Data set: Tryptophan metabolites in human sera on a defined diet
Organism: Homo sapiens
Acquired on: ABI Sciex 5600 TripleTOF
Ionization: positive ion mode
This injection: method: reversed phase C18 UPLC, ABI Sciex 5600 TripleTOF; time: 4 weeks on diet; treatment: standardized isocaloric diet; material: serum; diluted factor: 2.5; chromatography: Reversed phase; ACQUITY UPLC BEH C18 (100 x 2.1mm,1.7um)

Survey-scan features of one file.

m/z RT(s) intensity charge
135.958 623 7.5e1 -
254.201 626 7.4e2 -
179.161 626 5.5e2 -
161.149 626 3.6e2 -
186.975 626 3.5e2 -
276.264 626 3.1e2 -
55.011 626 2.9e2 -
69.049 626 2.1e2 -
95.093 626 1.9e2 -
70.996 626 1.1e2 -
94.072 626 9.9e1 -
128.083 626 8.5e1 -
167.159 626 6.2e1 -
97.073 626 6.2e1 -
368.285 630 6.2e2 -
269.206 630 1.7e2 -
84.003 630 1.6e2 -
225.132 630 1.5e2 -
291.189 630 1.5e2 -
185.134 630 1.3e2 -
187.118 630 1.1e2 -
395.382 630 1.1e2 -
132.015 630 8.8e1 -
102.099 630 7.7e1 -
335.164 635 6.7e2 -
377.205 635 4.6e2 -
277.251 635 3.8e2 -
313.180 635 3.4e2 -
97.973 635 2.7e2 -
141.003 635 1.4e2 -
373.142 635 1.0e2 -
251.191 635 9.1e1 -
138.992 635 7.9e1 -
126.067 635 7.1e1 -
350.271 639 6.4e2 -
295.186 639 6.1e2 -
371.146 639 3.6e2 -
292.261 639 2.6e2 -
413.316 639 2.3e2 -
344.284 639 2.2e2 -
364.254 639 2.1e2 -
393.344 639 1.8e2 -
281.205 639 1.7e2 -
311.182 639 1.4e2 -
172.994 639 1.3e2 -
323.221 639 1.2e2 -
222.173 639 8.9e1 -
321.204 642 7.2e2 -
373.316 642 6.2e2 -
339.305 642 5.9e2 -
217.128 642 5.5e2 -
341.135 642 4.0e2 -
149.038 642 3.8e2 -
142.978 642 2.9e2 -
122.976 642 2.8e2 -
129.080 642 2.6e2 -
367.274 642 2.5e2 -
277.174 642 2.5e2 -
305.194 642 2.3e2 -
203.075 642 2.1e2 -
215.150 642 1.9e2 -
209.174 642 1.9e2 -
239.264 642 1.2e2 -
137.108 642 1.1e2 -
137.145 642 6.6e1 -
383.213 644 7.1e2 -
332.259 644 6.7e2 -
371.359 644 2.9e2 -
231.203 644 2.6e2 -
413.267 644 2.5e2 -
343.251 644 2.3e2 -
306.241 644 2.1e2 -
269.168 644 1.8e2 -
321.170 644 1.8e2 -
203.164 644 7.0e1 -
229.168 646 6.1e2 -
261.139 646 5.8e2 -
240.221 646 3.4e2 -
126.971 646 2.9e2 -
359.188 646 1.8e2 -
323.184 646 1.7e2 -
194.138 646 1.7e2 -
395.253 646 1.5e2 -
155.097 646 1.2e2 -
235.123 646 1.0e2 -
169.102 646 9.8e1 -
107.094 649 6.5e2 -
153.105 649 6.3e2 -
143.119 649 4.5e2 -
135.093 649 4.4e2 -
353.236 651 7.1e2 -
326.140 651 5.9e2 -
372.362 651 7.4e1 -
248.189 653 4.3e2 -
220.136 653 3.9e2 -
279.124 653 2.3e2 -
181.141 653 2.2e2 -
499.316 653 1.9e2 -
325.200 653 1.8e2 -
309.242 653 1.7e2 -
